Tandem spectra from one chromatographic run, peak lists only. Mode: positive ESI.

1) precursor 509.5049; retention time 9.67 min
{509.5071, 100%} {507.3273, 8%} {506.3272, 3%}
{491.4264, 4%} {463.2441, 4%} {444.9734, 5%}
{322.9852, 4%} {313.0499, 4%} {310.3077, 7%}
{299.3091, 21%} {283.7857, 3%} {283.2846, 29%}
{282.2799, 85%} {281.2959, 12%} {271.2721, 16%}
{255.2484, 16%} {254.2470, 76%} {250.8468, 3%}
{226.2157, 5%} {190.9002, 6%} {180.7914, 5%}
{136.1314, 4%}

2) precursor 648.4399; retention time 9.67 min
{648.4399, 78%} {646.9262, 5%} {646.4268, 5%}
{643.8235, 3%} {640.6866, 3%} {590.2299, 3%}
{505.3403, 4%} {429.2884, 3%} {387.2330, 4%}
{338.1080, 12%} {337.1055, 100%} {337.0468, 3%}
{303.1913, 3%} {273.1864, 4%} {262.2399, 3%}
{244.1659, 3%} {233.1783, 4%} {215.1442, 4%}
{206.1448, 3%} {157.1064, 6%} {117.0883, 4%}
{99.0816, 4%}

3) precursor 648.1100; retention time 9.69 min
{648.1041, 94%} {646.4320, 10%} {641.1132, 4%}
{579.1002, 3%} {467.2993, 4%} {408.9499, 3%}
{338.1057, 16%} {337.1038, 100%} {337.0504, 5%}
{313.1950, 3%} {305.8660, 3%} {302.2043, 4%}
{247.8329, 4%} {213.1021, 3%} {206.1525, 3%}
{190.9090, 3%} {186.1240, 6%} {117.0905, 13%}
{101.0986, 3%} {99.0819, 4%} {87.0410, 4%}
{81.0305, 7%}

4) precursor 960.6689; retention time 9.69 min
{960.6591, 100%} {958.6888, 16%} {958.1808, 19%}
{958.0335, 5%} {957.9755, 3%} {957.6634, 8%}
{957.6110, 3%} {957.3300, 3%} {957.1582, 3%}
{937.1129, 3%} {931.1204, 3%} {930.6126, 3%}
{873.5778, 4%} {678.4777, 3%} {337.1020, 4%}
{233.1783, 6%} {175.1329, 6%} {157.1217, 2%}
{117.0923, 4%} {87.0528, 3%} {87.0433, 3%}
{81.0324, 8%}

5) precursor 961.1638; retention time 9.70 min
{961.1688, 100%} {959.6548, 20%} {959.4847, 2%}
{959.2045, 13%} {958.6860, 23%} {958.4481, 2%}
{958.3492, 3%} {958.1968, 14%} {957.9899, 6%}
{957.6660, 8%} {957.1647, 7%} {956.7228, 2%}
{932.6407, 2%} {891.2979, 2%} {808.7137, 2%}
{793.5001, 2%} {349.2629, 2%} {337.0943, 2%}
{291.2225, 2%} {273.1832, 2%} {233.1812, 3%}
{186.1221, 3%}

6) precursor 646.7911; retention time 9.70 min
{643.4846, 8%} {629.0782, 8%} {447.2886, 7%}
{429.2780, 7%} {337.1069, 100%} {337.0402, 7%}
{331.7295, 8%} {248.1615, 13%} {247.8294, 14%}
{215.1444, 16%} {186.1243, 16%} {175.1323, 8%}
{131.0938, 7%} {117.0907, 27%} {99.0779, 10%}
{87.0431, 8%} {81.0316, 13%}

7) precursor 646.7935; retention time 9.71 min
{646.7881, 6%} {643.4998, 8%} {640.6022, 7%}
{631.3584, 6%} {383.2562, 8%} {360.2502, 9%}
{338.1046, 8%} {337.1054, 100%} {302.2070, 9%}
{267.1741, 8%} {266.8461, 7%} {248.1600, 12%}
{247.8325, 12%} {247.1579, 8%} {233.1770, 13%}
{227.8200, 6%} {215.1433, 15%} {186.1270, 13%}
{175.1383, 13%} {117.0904, 17%} {87.0424, 7%}
{81.0311, 8%}

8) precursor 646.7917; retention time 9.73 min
{646.7952, 17%} {645.1718, 6%} {644.4348, 7%}
{643.4315, 6%} {503.3230, 6%} {389.2478, 8%}
{363.9156, 6%} {338.1082, 6%} {337.1047, 100%}
{325.2251, 6%} {305.8782, 7%} {273.1852, 15%}
{267.1704, 7%} {247.8242, 6%} {244.1699, 16%}
{233.1735, 11%} {215.1476, 20%} {186.1242, 15%}
{175.1300, 13%} {117.0909, 37%} {81.0325, 7%}

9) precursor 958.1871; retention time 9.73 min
{958.1873, 100%} {956.2143, 28%} {955.8577, 17%}
{955.7180, 20%} {944.0386, 14%} {942.6642, 16%}
{920.6719, 14%} {899.6155, 20%} {873.0815, 17%}
{842.2698, 26%} {794.5405, 14%} {737.5030, 15%}
{603.4232, 13%} {563.3849, 15%} {505.3283, 13%}
{337.1022, 28%} {273.1794, 19%} {244.1696, 14%}
{190.9026, 13%} {175.1311, 15%} {117.0905, 31%}
{101.0962, 19%}

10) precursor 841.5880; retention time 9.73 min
{841.5795, 100%} {839.9277, 16%} {839.5880, 5%}
{834.2539, 8%} {820.5524, 7%} {784.2019, 9%}
{783.8683, 13%} {783.5327, 7%} {783.1851, 9%}
{737.5118, 6%} {583.3901, 9%} {525.3568, 10%}
{496.3208, 5%} {438.2949, 6%} {409.2768, 5%}
{337.1067, 19%} {268.1759, 7%} {261.9021, 6%}
{206.1423, 10%} {157.1222, 14%} {117.0897, 6%}
{87.0459, 11%}

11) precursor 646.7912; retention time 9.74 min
{646.7933, 13%} {641.4606, 8%} {624.5801, 4%}
{621.4355, 4%} {447.2895, 5%} {389.2515, 6%}
{383.2594, 8%} {342.2189, 4%} {338.1046, 7%}
{337.1039, 100%} {311.2163, 4%} {273.1829, 7%}
{267.1758, 9%} {248.1602, 7%} {233.1734, 5%}
{215.1445, 13%} {186.1240, 13%} {175.1358, 5%}
{117.0921, 22%} {99.0787, 5%} {87.0430, 7%}
{81.0333, 8%}

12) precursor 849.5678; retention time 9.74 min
{849.5694, 100%} {847.5982, 18%} {847.4532, 5%}
{847.2506, 6%} {847.1054, 30%} {846.9128, 9%}
{846.5760, 14%} {846.0847, 6%} {845.9199, 5%}
{845.6182, 7%} {845.0821, 10%} {827.0639, 6%}
{826.5878, 12%} {820.5505, 6%} {805.5135, 7%}
{428.2834, 7%} {365.1378, 9%} {177.1114, 9%}
{157.1238, 11%} {137.1052, 5%} {117.0892, 9%}
{87.0437, 17%}

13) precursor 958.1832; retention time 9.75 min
{958.1891, 100%} {956.6556, 19%} {955.6573, 13%}
{954.7338, 17%} {954.6872, 14%} {954.3619, 21%}
{936.6465, 22%} {911.6320, 12%} {842.5893, 15%}
{789.4514, 17%} {738.5129, 28%} {524.9005, 12%}
{505.3387, 13%} {407.2998, 13%} {349.2521, 17%}
{284.7982, 12%} {190.9052, 17%} {175.1324, 17%}
{117.0864, 31%} {87.0440, 23%} {87.0165, 17%}
{81.0293, 22%}

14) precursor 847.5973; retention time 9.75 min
{847.6095, 67%} {846.0955, 24%} {845.5859, 40%}
{845.0829, 65%} {844.9454, 14%} {844.8118, 13%}
{844.5674, 100%} {844.0594, 95%} {843.9656, 13%}
{843.6255, 15%} {843.5630, 45%} {843.2435, 14%}
{821.0359, 15%} {814.1514, 11%} {808.0277, 14%}
{797.5493, 15%} {728.5189, 12%} {485.4279, 11%}
{355.0663, 12%} {235.1621, 12%} {200.1178, 15%}
{175.1355, 14%}

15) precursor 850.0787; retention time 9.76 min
{850.0777, 100%} {848.1023, 13%} {847.5923, 35%}
{847.0988, 16%} {846.9245, 7%} {846.5690, 10%}
{827.0986, 5%} {826.5658, 7%} {805.5264, 5%}
{798.0457, 3%} {786.0391, 4%} {527.3544, 5%}
{400.9627, 3%} {371.2354, 3%} {280.1636, 4%}
{264.1833, 6%} {176.1411, 3%} {157.1199, 7%}
{145.0837, 4%} {99.0817, 4%} {87.0429, 8%}
{76.0801, 4%}

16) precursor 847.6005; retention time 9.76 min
{847.5942, 85%} {846.0896, 14%} {845.5760, 36%}
{845.0787, 54%} {844.5745, 100%} {844.0568, 71%}
{843.5645, 55%} {828.5553, 17%} {827.5751, 14%}
{826.5690, 18%} {821.5305, 12%} {805.5176, 15%}
{760.2565, 12%} {524.0400, 11%} {515.3459, 13%}
{365.1303, 15%} {272.1867, 11%} {233.1737, 27%}
{175.1321, 12%} {157.1212, 15%} {117.0898, 13%}
{99.0780, 16%}

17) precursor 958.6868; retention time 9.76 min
{958.6920, 100%} {957.1608, 39%} {956.9819, 13%}
{956.1934, 25%} {955.7087, 12%} {955.6620, 12%}
{937.1647, 12%} {899.2804, 12%} {873.0860, 15%}
{853.5864, 15%} {737.4854, 16%} {505.3329, 16%}
{447.2898, 13%} {438.8013, 12%} {417.2538, 12%}
{388.6891, 13%} {337.1008, 25%} {291.2187, 24%}
{203.1275, 13%} {175.1311, 29%} {117.0906, 26%}
{87.0440, 32%}

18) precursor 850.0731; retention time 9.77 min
{850.0751, 100%} {848.0997, 17%} {847.5959, 34%}
{847.2337, 4%} {847.0908, 34%} {846.5991, 9%}
{846.0820, 5%} {827.5816, 8%} {827.0632, 10%}
{826.5639, 7%} {805.5339, 9%} {797.5425, 5%}
{679.9725, 4%} {353.8766, 4%} {338.1067, 4%}
{305.2063, 4%} {214.1375, 4%} {157.1225, 5%}
{117.0930, 4%} {99.0792, 5%} {87.0452, 7%}
{81.0319, 4%}

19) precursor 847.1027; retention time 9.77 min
{847.0994, 77%} {845.5939, 37%} {845.0984, 19%}
{845.0433, 25%} {844.5726, 85%} {844.0591, 79%}
{843.5586, 100%} {843.2479, 30%} {843.0615, 19%}
{842.9206, 29%} {828.5367, 11%} {827.0842, 25%}
{827.0388, 21%} {826.5686, 49%} {820.9894, 10%}
{814.4752, 10%} {805.5346, 17%} {797.5497, 13%}
{768.5322, 11%} {315.3198, 10%} {157.1207, 27%}
{101.0947, 17%}

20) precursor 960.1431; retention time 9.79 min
{960.1455, 100%} {958.3375, 5%} {958.1754, 28%}
{958.0067, 3%} {957.6583, 25%} {957.5992, 6%}
{957.1609, 24%} {956.1914, 3%} {955.6949, 3%}
{937.1343, 6%} {936.6396, 8%} {911.8804, 2%}
{908.1203, 2%} {907.6068, 3%} {747.4874, 2%}
{679.4740, 2%} {457.2792, 2%} {371.2391, 2%}
{337.1054, 2%} {175.1330, 5%} {117.0901, 3%}
{87.0444, 17%}

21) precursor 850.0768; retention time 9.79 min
{850.0763, 100%} {848.0926, 15%} {847.6900, 3%}
{847.5870, 15%} {847.0950, 15%} {846.0800, 4%}
{845.5982, 3%} {827.5540, 4%} {827.0754, 4%}
{826.5667, 10%} {817.1362, 3%} {806.5472, 6%}
{805.5463, 4%} {798.5447, 4%} {798.0429, 3%}
{766.9501, 3%} {447.2918, 3%} {313.1958, 3%}
{233.1789, 3%} {206.1404, 6%} {99.0818, 4%}
{87.0447, 4%}

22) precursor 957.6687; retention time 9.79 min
{957.6566, 100%} {955.6884, 17%} {955.1825, 14%}
{954.6909, 25%} {938.0495, 14%} {937.6367, 29%}
{937.1452, 50%} {936.6407, 48%} {907.6157, 16%}
{899.5928, 11%} {762.5252, 10%} {707.4692, 10%}
{621.4053, 12%} {409.2726, 13%} {365.1383, 12%}
{337.1065, 17%} {316.1991, 14%} {233.1756, 15%}
{117.0908, 47%} {92.9722, 11%} {87.0450, 16%}
{81.0295, 14%}

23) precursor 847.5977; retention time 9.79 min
{847.5937, 93%} {845.5812, 37%} {845.5011, 17%}
{845.0740, 56%} {844.5764, 74%} {844.0660, 100%}
{843.5569, 66%} {843.2563, 25%} {829.0444, 14%}
{827.5803, 28%} {827.0584, 38%} {826.5615, 20%}
{805.5243, 20%} {798.0504, 16%} {797.5690, 14%}
{740.4991, 14%} {704.6036, 14%} {306.8164, 17%}
{215.1461, 14%} {200.1228, 14%} {157.1208, 22%}
{99.0805, 18%}

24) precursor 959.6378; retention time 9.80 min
{959.6419, 100%} {958.0051, 3%} {957.6606, 33%}
{957.3043, 3%} {957.1639, 29%} {956.9756, 3%}
{956.9183, 2%} {956.2158, 2%} {956.1676, 3%}
{955.7141, 3%} {955.6520, 2%} {955.1794, 3%}
{949.6693, 2%} {937.6472, 4%} {937.1417, 4%}
{936.6408, 11%} {371.2519, 2%} {258.1664, 3%}
{244.1592, 3%} {157.1024, 2%} {117.0920, 4%}
{87.0435, 14%}

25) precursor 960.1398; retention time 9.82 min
{960.1429, 100%} {958.3453, 2%} {958.1697, 20%}
{957.6637, 35%} {957.3245, 3%} {957.1595, 25%}
{957.0198, 2%} {956.6703, 3%} {956.2137, 1%}
{955.6803, 2%} {938.1367, 3%} {937.6447, 4%}
{937.1259, 5%} {936.6317, 6%} {899.6980, 2%}
{878.5740, 1%} {371.2387, 2%} {258.1635, 3%}
{233.1744, 2%} {117.0928, 3%} {87.0432, 12%}
{81.0305, 1%}

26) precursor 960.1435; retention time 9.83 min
{960.1418, 100%} {958.5726, 1%} {958.4946, 1%}
{958.3321, 2%} {958.1724, 18%} {958.0714, 2%}
{958.0026, 2%} {957.6668, 33%} {957.1654, 31%}
{957.0381, 2%} {956.1955, 3%} {938.1522, 2%}
{937.6365, 3%} {937.1373, 6%} {936.6337, 6%}
{908.1320, 1%} {337.1042, 2%} {243.1629, 1%}
{203.1338, 3%} {145.0834, 2%} {117.0939, 2%}
{87.0440, 8%}

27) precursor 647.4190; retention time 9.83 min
{647.4281, 82%} {645.7782, 7%} {644.4553, 6%}
{621.4304, 3%} {568.3718, 5%} {567.8657, 4%}
{530.3334, 3%} {487.3162, 5%} {475.2975, 3%}
{365.1404, 3%} {345.2336, 6%} {338.1100, 9%}
{337.1057, 100%} {337.0477, 6%} {313.2036, 3%}
{273.1790, 4%} {257.1669, 4%} {248.1729, 5%}
{233.1745, 4%} {186.1223, 4%} {87.0442, 10%}
{81.0331, 8%}

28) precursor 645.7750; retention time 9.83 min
{645.7779, 29%} {643.4999, 24%} {642.4365, 38%}
{617.4199, 27%} {598.2195, 24%} {584.4052, 31%}
{531.3095, 39%} {457.2804, 24%} {448.3034, 27%}
{439.9938, 27%} {390.2790, 32%} {355.2403, 32%}
{342.2031, 24%} {337.1060, 99%} {233.1759, 29%}
{203.1315, 42%} {186.1245, 60%} {175.1335, 24%}
{159.1427, 26%} {117.0925, 57%} {87.0443, 100%}
{81.0323, 34%}

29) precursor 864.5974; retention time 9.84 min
{864.6020, 100%} {862.6156, 18%} {862.1306, 12%}
{861.5935, 9%} {861.2496, 19%} {861.1468, 6%}
{860.9181, 33%} {860.5825, 21%} {860.2369, 5%}
{843.5641, 5%} {842.4017, 6%} {841.8987, 6%}
{826.0692, 4%} {795.5264, 4%} {785.0656, 4%}
{699.9593, 4%} {648.8165, 3%} {506.3652, 3%}
{365.1423, 4%} {190.9014, 4%} {157.1231, 4%}
{117.0910, 5%}

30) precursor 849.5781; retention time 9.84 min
{849.5717, 100%} {847.5916, 15%} {847.2763, 6%}
{847.1045, 8%} {847.0186, 5%} {846.5733, 10%}
{846.0951, 6%} {845.5979, 6%} {836.6035, 6%}
{827.0667, 8%} {826.5817, 6%} {805.5312, 5%}
{537.8411, 5%} {481.3048, 5%} {264.1846, 5%}
{244.1664, 6%} {241.1127, 5%} {229.1390, 5%}
{186.1230, 6%} {157.1219, 6%} {99.0830, 4%}
{87.0409, 4%}

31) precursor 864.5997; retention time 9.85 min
{864.5930, 100%} {862.6221, 16%} {862.2473, 5%}
{862.1302, 17%} {862.0795, 4%} {861.9241, 4%}
{861.6002, 8%} {861.2530, 18%} {860.9098, 19%}
{860.5841, 15%} {860.2614, 12%} {832.5948, 3%}
{786.0281, 4%} {785.5061, 3%} {693.6202, 4%}
{692.6423, 4%} {447.3044, 5%} {365.1371, 8%}
{291.8586, 4%} {175.1377, 4%} {157.1231, 3%}
{88.0459, 4%}

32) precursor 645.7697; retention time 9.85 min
{645.7744, 51%} {643.4707, 17%} {642.6636, 17%}
{642.4738, 27%} {642.4460, 19%} {628.0832, 20%}
{591.3685, 17%} {563.3737, 19%} {354.2027, 20%}
{338.1133, 20%} {337.1067, 51%} {317.2134, 18%}
{287.1848, 51%} {286.8661, 24%} {284.2655, 17%}
{273.1885, 31%} {257.1592, 30%} {233.1695, 30%}
{200.1175, 21%} {186.1173, 19%} {87.0430, 100%}
{81.0307, 65%}

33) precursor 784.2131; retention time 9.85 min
{784.2084, 100%} {782.6224, 7%} {782.5591, 15%}
{782.2067, 10%} {781.8988, 11%} {781.7817, 10%}
{781.6169, 7%} {781.5320, 19%} {780.5478, 6%}
{779.0184, 6%} {776.8774, 7%} {763.0223, 8%}
{487.3338, 6%} {476.8155, 7%} {441.9821, 6%}
{331.2135, 11%} {319.2126, 11%} {302.2114, 8%}
{255.1550, 13%} {157.1233, 11%} {117.0905, 21%}
{87.0446, 34%}

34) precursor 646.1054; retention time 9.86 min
{646.1133, 36%} {642.4581, 13%} {526.3607, 18%}
{365.1444, 15%} {345.2243, 14%} {344.9020, 17%}
{338.1131, 15%} {337.1061, 100%} {295.8555, 18%}
{267.1866, 19%} {248.1635, 14%} {244.1692, 21%}
{229.1434, 29%} {215.1445, 12%} {203.1302, 24%}
{200.1226, 29%} {186.1241, 19%} {175.1335, 13%}
{157.1210, 12%} {99.0818, 28%} {87.0443, 47%}
{81.0304, 21%}

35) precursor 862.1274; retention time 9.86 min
{860.5785, 100%} {860.2430, 86%} {859.6102, 13%}
{858.5840, 23%} {858.0800, 11%} {817.5980, 11%}
{728.2493, 10%} {693.6202, 9%} {692.6168, 15%}
{649.4037, 14%} {440.9714, 10%} {417.2469, 9%}
{399.2564, 9%} {371.2415, 10%} {365.1399, 13%}
{337.1045, 13%} {236.1653, 10%} {203.1268, 12%}
{190.8992, 14%} {117.0919, 17%} {87.0456, 9%}
{81.0643, 10%}

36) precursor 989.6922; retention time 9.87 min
{989.6926, 100%} {987.7155, 62%} {987.2017, 19%}
{986.7020, 12%} {985.7095, 11%} {966.6475, 10%}
{960.6524, 18%} {960.1362, 27%} {959.6732, 15%}
{957.4376, 11%} {903.1050, 12%} {902.1061, 18%}
{901.5978, 24%} {841.5498, 12%} {834.6011, 9%}
{778.9013, 16%} {493.2726, 11%} {438.8056, 15%}
{423.2876, 13%} {339.1232, 10%} {273.1886, 9%}
{258.0369, 9%}

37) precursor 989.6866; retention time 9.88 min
{989.6794, 100%} {987.7124, 25%} {987.2070, 34%}
{986.6648, 13%} {986.4399, 5%} {977.0081, 5%}
{966.6174, 6%} {960.1417, 10%} {959.6112, 9%}
{951.6655, 5%} {923.1360, 7%} {902.6212, 6%}
{902.5969, 6%} {899.6099, 6%} {795.5396, 5%}
{764.5575, 5%} {763.0131, 5%} {484.9185, 6%}
{401.2600, 5%} {175.1174, 7%} {158.9648, 5%}
{155.0909, 5%}

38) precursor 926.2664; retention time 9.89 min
{926.2615, 25%} {924.2656, 15%} {923.0128, 37%}
{922.0059, 100%} {921.9368, 15%} {844.0709, 20%}
{790.9903, 15%} {445.1202, 28%} {430.0885, 20%}
{429.0807, 17%} {373.0956, 15%} {372.1030, 20%}
{371.1007, 80%} {359.0240, 38%} {356.0681, 31%}
{355.0698, 52%} {337.0999, 20%} {299.0618, 53%}
{286.0079, 25%} {281.0477, 23%} {223.0603, 24%}
{87.0418, 18%}

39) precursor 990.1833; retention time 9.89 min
{990.1855, 100%} {987.6993, 17%} {987.2091, 26%}
{986.6861, 5%} {986.1863, 5%} {980.3297, 4%}
{975.9002, 5%} {962.5618, 6%} {960.1443, 15%}
{959.6624, 5%} {908.8873, 6%} {904.1247, 6%}
{902.5927, 5%} {808.0377, 4%} {679.5106, 4%}
{675.1222, 5%} {500.0417, 6%} {277.0296, 5%}
{186.1247, 9%} {175.1316, 7%} {115.0734, 5%}
{87.0409, 7%}

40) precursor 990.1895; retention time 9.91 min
{990.1888, 100%} {988.6758, 38%} {988.2134, 7%}
{987.7121, 7%} {987.1989, 19%} {986.6729, 6%}
{986.1881, 5%} {966.6701, 7%} {960.1317, 12%}
{938.8101, 5%} {937.9713, 4%} {901.5799, 6%}
{873.6169, 4%} {871.3704, 5%} {819.2978, 4%}
{795.5400, 6%} {604.4195, 5%} {581.8887, 5%}
{550.4487, 5%} {450.2691, 4%} {365.1365, 6%}
{248.1110, 5%}

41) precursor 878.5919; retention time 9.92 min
{878.5904, 100%} {876.6300, 24%} {876.1097, 39%}
{875.9379, 11%} {875.6025, 13%} {875.0965, 15%}
{874.6055, 19%} {874.0916, 22%} {864.5974, 8%}
{840.2289, 8%} {709.3774, 8%} {571.0538, 8%}
{569.2087, 8%} {562.0534, 8%} {476.0521, 9%}
{463.6535, 10%} {429.2823, 8%} {380.2587, 9%}
{262.2549, 8%} {196.1658, 8%} {185.8929, 9%}
{101.0951, 10%}

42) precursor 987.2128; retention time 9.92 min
{987.2059, 100%} {984.7526, 28%} {983.7078, 24%}
{983.0296, 19%} {960.1679, 23%} {911.6372, 20%}
{902.6234, 30%} {851.6274, 22%} {842.5926, 23%}
{823.5439, 35%} {816.6352, 20%} {395.1823, 22%}
{378.1595, 23%} {365.1506, 21%} {312.1813, 19%}
{287.1712, 20%} {287.1489, 22%} {181.9510, 20%}
{117.0919, 46%} {101.0870, 20%} {87.0427, 20%}
{81.0328, 26%}

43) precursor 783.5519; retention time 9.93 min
{781.8950, 100%} {781.6776, 28%} {781.5667, 56%}
{781.5065, 67%} {780.9106, 32%} {779.5126, 37%}
{737.5121, 39%} {699.4808, 35%} {621.4286, 32%}
{616.5319, 37%} {583.3995, 30%} {563.3829, 33%}
{389.2510, 57%} {325.2238, 52%} {267.1763, 38%}
{215.1648, 33%} {175.1323, 28%} {117.0904, 58%}
{99.0736, 28%} {87.0441, 32%} {81.0318, 37%}

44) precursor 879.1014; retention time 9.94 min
{879.0982, 100%} {877.3214, 5%} {877.1224, 29%}
{876.6220, 27%} {876.2020, 5%} {876.1245, 36%}
{864.5601, 5%} {860.5651, 5%} {856.6133, 5%}
{856.1057, 13%} {855.7591, 7%} {827.5765, 5%}
{813.2879, 5%} {791.5407, 5%} {706.2452, 6%}
{615.4635, 6%} {607.2616, 6%} {389.3619, 6%}
{311.7271, 6%} {291.2159, 6%} {233.1789, 7%}
{215.1783, 5%}

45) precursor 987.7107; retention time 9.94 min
{987.7110, 100%} {986.1752, 41%} {985.7681, 31%}
{984.6677, 21%} {979.6998, 17%} {966.1580, 31%}
{965.6395, 24%} {959.6667, 37%} {904.1694, 22%}
{901.6048, 26%} {900.2757, 22%} {832.4516, 17%}
{768.5005, 18%} {365.1364, 25%} {338.1050, 30%}
{337.1057, 32%} {239.0945, 25%} {223.9809, 21%}
{186.1250, 26%} {175.1416, 29%} {120.9008, 20%}
{87.0445, 32%}

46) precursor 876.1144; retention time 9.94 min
{876.1113, 37%} {874.1107, 81%} {873.5876, 100%}
{873.5020, 9%} {873.0740, 53%} {872.5804, 77%}
{872.5206, 14%} {871.9416, 10%} {856.6253, 11%}
{855.5812, 12%} {850.5817, 9%} {826.5594, 17%}
{791.5533, 11%} {487.3368, 9%} {438.2978, 13%}
{365.2185, 9%} {358.2050, 12%} {291.8637, 9%}
{175.1295, 12%} {173.1272, 10%} {157.1240, 13%}
{157.1035, 9%}

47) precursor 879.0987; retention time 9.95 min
{879.1011, 100%} {877.1266, 14%} {876.6336, 23%}
{876.5522, 5%} {876.1296, 35%} {875.2509, 6%}
{875.1082, 8%} {872.1227, 5%} {861.4919, 5%}
{860.5854, 5%} {856.0959, 14%} {855.5985, 8%}
{835.5665, 6%} {826.5596, 8%} {791.5367, 5%}
{724.5780, 5%} {715.5683, 6%} {599.4664, 6%}
{543.3565, 6%} {293.2209, 8%} {157.1207, 8%}
{99.0799, 12%}

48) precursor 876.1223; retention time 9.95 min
{876.1161, 43%} {874.6020, 25%} {874.1038, 39%}
{873.6027, 52%} {873.2025, 14%} {873.0814, 100%}
{872.5825, 71%} {871.9395, 8%} {865.2490, 8%}
{856.5935, 8%} {856.1098, 15%} {855.5939, 25%}
{850.0575, 10%} {844.5696, 14%} {826.5761, 8%}
{487.3511, 8%} {338.1080, 8%} {337.1035, 18%}
{255.1597, 9%} {175.1316, 10%} {157.1278, 25%}
{99.0756, 12%}

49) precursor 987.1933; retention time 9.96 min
{987.2062, 100%} {985.2308, 31%} {984.7228, 40%}
{981.5861, 22%} {966.1530, 58%} {965.6876, 35%}
{959.6308, 41%} {943.1513, 24%} {902.6197, 26%}
{859.8315, 23%} {768.7586, 24%} {737.4841, 27%}
{677.4392, 22%} {469.3181, 22%} {429.2795, 36%}
{341.1956, 24%} {337.1028, 32%} {233.1692, 29%}
{186.1242, 44%} {175.1304, 64%} {118.0923, 24%}
{87.0416, 46%}

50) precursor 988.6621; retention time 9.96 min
{988.6670, 100%} {987.0131, 5%} {986.6751, 25%}
{986.5816, 6%} {986.1862, 20%} {984.6949, 12%}
{966.6620, 9%} {966.1603, 20%} {965.6572, 7%}
{707.4496, 5%} {684.4749, 4%} {679.4655, 5%}
{655.0347, 4%} {505.3474, 5%} {342.1905, 4%}
{337.1059, 5%} {203.1307, 6%} {175.1295, 13%}
{145.0853, 7%} {117.0907, 15%} {88.0489, 5%}
{87.0439, 17%}

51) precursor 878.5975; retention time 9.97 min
{878.5914, 100%} {876.6193, 23%} {876.1199, 22%}
{875.0889, 4%} {874.6038, 6%} {874.3125, 4%}
{856.0989, 12%} {855.5907, 5%} {849.3552, 4%}
{844.0704, 3%} {827.0702, 3%} {819.5996, 3%}
{792.0289, 4%} {671.8005, 3%} {538.0334, 3%}
{479.2217, 3%} {337.1067, 4%} {291.2125, 3%}
{159.1416, 3%} {158.1306, 4%} {117.0874, 4%}
{81.0335, 5%}

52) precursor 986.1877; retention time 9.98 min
{986.1898, 100%} {984.2060, 15%} {983.7092, 16%}
{982.1669, 14%} {982.1331, 14%} {970.6801, 11%}
{967.1816, 21%} {967.0704, 16%} {966.6542, 40%}
{966.1674, 29%} {965.6581, 35%} {943.1771, 13%}
{940.6429, 11%} {383.0203, 12%} {365.1376, 11%}
{337.1164, 18%} {313.1980, 16%} {200.1250, 10%}
{186.1216, 10%} {175.1242, 14%} {117.0907, 41%}
{87.0452, 81%}

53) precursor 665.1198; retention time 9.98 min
{665.1204, 57%} {663.4495, 56%} {660.4645, 61%}
{651.7535, 31%} {380.2374, 36%} {374.2548, 32%}
{267.1773, 31%} {255.1594, 34%} {248.1656, 38%}
{247.8309, 68%} {244.1658, 57%} {233.1712, 62%}
{203.1293, 38%} {200.1241, 49%} {186.1255, 100%}
{175.1355, 49%} {118.0919, 43%} {117.0911, 98%}
{87.0432, 70%}

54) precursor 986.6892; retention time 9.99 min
{986.6874, 56%} {984.7390, 25%} {984.7061, 20%}
{984.2091, 31%} {983.6817, 14%} {967.1401, 16%}
{966.6566, 29%} {966.5933, 15%} {966.1739, 48%}
{965.6625, 39%} {942.6475, 14%} {939.6232, 12%}
{904.1229, 11%} {574.2870, 13%} {338.1097, 14%}
{337.1004, 14%} {313.2000, 11%} {233.1730, 11%}
{203.1271, 18%} {190.9010, 12%} {175.1326, 13%}
{87.0440, 100%}

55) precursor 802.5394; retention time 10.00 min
{802.5493, 100%} {800.8819, 67%} {800.5523, 33%}
{800.0243, 15%} {799.6117, 9%} {798.9039, 16%}
{783.8765, 19%} {783.0659, 9%} {706.1345, 8%}
{622.4477, 8%} {573.3534, 8%} {567.0114, 9%}
{496.3254, 8%} {463.3470, 9%} {409.1891, 9%}
{305.8713, 19%} {247.8230, 9%} {203.1271, 15%}
{87.0444, 28%} {80.9506, 8%}

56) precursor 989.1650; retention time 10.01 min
{989.1640, 100%} {987.2035, 22%} {987.0862, 2%}
{986.6882, 29%} {986.5752, 1%} {986.1865, 22%}
{986.1033, 1%} {985.9945, 2%} {967.1480, 2%}
{966.6658, 3%} {966.6025, 1%} {966.1575, 6%}
{965.6546, 8%} {909.1961, 1%} {515.3203, 2%}
{475.3074, 1%} {337.1033, 1%} {233.1780, 2%}
{175.1333, 2%} {117.0904, 2%} {87.0445, 11%}
{81.0304, 1%}

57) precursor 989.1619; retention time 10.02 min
{989.1644, 100%} {987.6057, 2%} {987.1935, 20%}
{987.0815, 2%} {986.6839, 22%} {986.1830, 26%}
{984.7238, 2%} {967.6686, 1%} {966.6585, 3%}
{966.1675, 5%} {965.6566, 5%} {893.1147, 1%}
{719.4922, 1%} {649.4100, 1%} {515.3210, 2%}
{389.2518, 1%} {319.2223, 1%} {233.1775, 3%}
{203.1235, 2%} {175.1354, 1%} {117.0908, 2%}
{87.0445, 8%}

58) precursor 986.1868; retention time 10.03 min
{986.1870, 100%} {984.2025, 23%} {983.7056, 10%}
{967.1592, 24%} {966.6642, 30%} {966.1599, 47%}
{966.1044, 17%} {965.6766, 53%} {940.6224, 9%}
{936.6182, 10%} {901.6281, 12%} {515.3127, 10%}
{429.2761, 9%} {399.2346, 11%} {371.2374, 11%}
{212.1029, 9%} {203.1321, 15%} {175.1339, 15%}
{101.0952, 11%} {99.0813, 11%} {87.0434, 94%}
{81.0293, 18%}

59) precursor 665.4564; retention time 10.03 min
{663.4305, 20%} {661.9597, 21%} {495.2609, 19%}
{313.2025, 34%} {305.8689, 24%} {287.1853, 22%}
{273.6941, 25%} {267.1797, 19%} {258.1718, 19%}
{229.1438, 22%} {200.1188, 18%} {186.1270, 23%}
{175.1321, 48%} {117.0909, 42%} {99.0815, 28%}
{87.0443, 100%} {81.0300, 61%}

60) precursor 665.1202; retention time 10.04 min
{665.1214, 100%} {663.4609, 45%} {663.4128, 29%}
{632.4235, 31%} {305.8679, 31%} {287.1830, 29%}
{258.1660, 50%} {247.8284, 27%} {233.1762, 33%}
{229.1470, 38%} {215.1479, 75%} {175.1336, 56%}
{145.0881, 24%} {117.0926, 49%} {99.0787, 26%}
{87.0436, 88%} {81.0299, 27%}

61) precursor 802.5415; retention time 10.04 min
{802.5388, 100%} {800.9022, 34%} {800.7698, 7%}
{800.5515, 68%} {800.5034, 14%} {800.1851, 6%}
{799.4730, 7%} {799.3619, 7%} {798.8939, 13%}
{787.5409, 9%} {783.5418, 8%} {779.3890, 6%}
{757.0595, 6%} {751.8444, 7%} {662.6101, 6%}
{597.3807, 7%} {475.2752, 7%} {349.8381, 6%}
{295.8632, 11%} {261.1713, 6%} {203.1280, 10%}
{87.0417, 11%}

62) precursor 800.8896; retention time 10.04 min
{800.8791, 100%} {799.2359, 77%} {787.5417, 35%}
{783.5454, 31%} {759.5192, 28%} {662.5979, 23%}
{626.9349, 29%} {560.3929, 22%} {554.3645, 21%}
{475.6608, 21%} {399.2250, 22%} {371.2403, 37%}
{341.1953, 21%} {337.1079, 50%} {257.1567, 20%}
{229.1404, 31%} {215.1449, 26%} {200.1280, 20%}
{157.1235, 28%} {88.0489, 24%} {87.0470, 35%}
{81.0311, 53%}

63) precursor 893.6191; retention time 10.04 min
{893.6190, 100%} {891.6407, 20%} {891.1567, 13%}
{890.6910, 9%} {841.5797, 8%} {815.5710, 6%}
{793.2330, 8%} {750.8746, 8%} {698.9891, 6%}
{678.4675, 6%} {649.3690, 6%} {454.3811, 9%}
{452.1028, 6%} {429.2989, 7%} {365.1384, 7%}
{345.2335, 8%} {284.8784, 8%} {190.9020, 6%}
{157.1261, 8%} {139.0756, 8%} {117.0856, 6%}
{87.0403, 11%}

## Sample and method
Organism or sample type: Homo sapiens
Mass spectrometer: maXis
Preparation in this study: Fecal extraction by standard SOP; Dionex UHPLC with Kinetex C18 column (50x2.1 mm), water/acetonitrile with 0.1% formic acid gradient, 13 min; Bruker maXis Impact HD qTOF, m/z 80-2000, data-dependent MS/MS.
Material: feces
Dataset: Danone fermentation study
